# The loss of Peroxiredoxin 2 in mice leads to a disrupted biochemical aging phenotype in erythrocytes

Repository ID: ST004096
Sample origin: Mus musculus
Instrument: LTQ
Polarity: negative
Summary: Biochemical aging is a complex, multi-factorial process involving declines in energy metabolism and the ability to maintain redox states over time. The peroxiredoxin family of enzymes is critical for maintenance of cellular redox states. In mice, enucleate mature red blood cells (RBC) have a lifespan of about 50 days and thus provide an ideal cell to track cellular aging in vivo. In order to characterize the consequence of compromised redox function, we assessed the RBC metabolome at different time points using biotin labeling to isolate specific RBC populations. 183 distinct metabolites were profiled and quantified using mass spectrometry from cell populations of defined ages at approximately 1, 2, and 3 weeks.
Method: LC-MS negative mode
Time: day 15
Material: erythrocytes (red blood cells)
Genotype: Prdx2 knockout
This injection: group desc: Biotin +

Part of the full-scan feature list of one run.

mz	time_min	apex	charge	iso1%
634.7	4.84	1.9e3	-	-
429.3	4.84	1.8e3	-	-
463.5	4.84	1.7e3	-	-
446.5	4.84	1.7e3	-	-
403.1	4.84	1.6e3	-	-
567.2	4.84	1.4e3	-	-
356.8	4.84	6.0e3	-	-
188.2	4.84	3.2e3	-	-
417.2	4.84	2.4e3	-	-
246.2	4.84	2.4e3	-	-
525.3	4.84	2.2e3	-	-
573.3	4.84	1.9e3	-	-
323.3	4.84	1.9e3	-	-
386.2	4.84	1.9e3	-	-
503.0	4.84	1.8e3	-	-
384.1	4.84	1.7e3	-	-
406.0	4.84	1.7e3	-	-
336.0	4.84	1.7e3	-	-
438.7	4.84	1.5e3	-	-
536.2	4.84	1.4e3	-	-
345.5	4.85	1.2e4	1	21
238.2	4.85	1.0e4	-	-
344.5	4.85	8.1e3	-	-
343.4	4.85	6.3e3	-	-
251.7	4.85	2.1e3	-	-
362.1	4.85	2.1e3	-	-
389.0	4.85	1.7e3	-	-
574.3	4.85	1.4e3	-	-
448.1	4.85	1.4e3	-	-
342.5	4.86	6.2e3	-	-
400.3	4.86	3.0e3	-	-
379.0	4.86	2.1e3	-	-
686.8	4.86	1.8e3	-	-
619.5	4.86	1.7e3	-	-
593.5	4.86	1.4e3	-	-
433.4	4.86	1.4e3	-	-
339.4	4.87	3.1e3	-	-
232.1	4.87	3.0e3	-	-
356.0	4.87	2.9e3	-	-
350.5	4.87	2.3e3	-	-
386.7	4.87	2.2e3	-	-
572.4	4.87	1.7e3	-	-
454.4	4.87	1.5e3	-	-
440.5	4.87	5.3e3	-	-
516.2	4.87	4.5e3	1	48
417.7	4.87	3.9e3	-	-
326.8	4.87	3.5e3	-	-
374.5	4.87	2.5e3	-	-
387.2	4.87	1.8e3	-	-
492.9	4.87	1.7e3	-	-
458.1	4.87	1.7e3	-	-
471.0	4.87	1.7e3	-	-
396.3	4.88	2.6e3	-	-
399.2	4.88	2.4e3	-	-
456.4	4.88	2.3e3	-	-
419.3	4.88	2.2e3	-	-
398.4	4.88	2.1e3	-	-
415.4	4.88	2.0e3	-	-
542.4	4.88	1.8e3	-	-
820.8	4.88	1.5e3	-	-
422.9	4.88	1.4e3	-	-
538.5	4.88	1.4e3	-	-
518.2	4.89	2.1e3	-	-
435.2	4.89	1.7e3	-	-
337.5	4.89	1.7e3	-	-
421.4	4.89	1.4e3	-	-
478.5	4.89	2.2e3	-	-
442.7	4.89	2.1e3	-	-
424.4	4.89	2.0e3	-	-
460.6	4.89	1.9e3	-	-
428.8	4.89	1.9e3	-	-
426.8	4.89	1.6e3	-	-
404.5	4.90	2.3e3	-	-
419.7	4.90	2.2e3	-	-
391.3	4.90	2.2e3	-	-
492.6	4.90	1.9e3	-	-
484.4	4.90	1.9e3	-	-
111.3	4.91	1.0e4	-	-
401.0	4.91	5.9e3	-	-
272.5	4.91	4.6e3	-	-
310.4	4.91	4.4e3	-	-
325.3	4.91	4.3e3	-	-
366.2	4.91	4.3e3	-	-
377.3	4.91	4.2e3	-	-
634.5	4.91	3.4e3	-	-
353.3	4.91	3.3e3	-	-
263.2	4.91	3.2e3	-	-
504.5	4.91	3.1e3	-	-
500.9	4.91	2.6e3	-	-
606.3	4.91	2.6e3	-	-
615.4	4.91	2.4e3	-	-
360.8	4.91	2.1e3	-	-
304.2	4.91	1.8e3	-	-
728.3	4.91	1.7e3	-	-
646.8	4.91	1.6e3	-	-
434.0	4.91	1.5e3	-	-
834.0	4.91	1.4e3	-	-
381.9	4.91	9.7e3	-	-
141.2	4.91	8.5e3	-	-
502.6	4.91	5.7e3	-	-
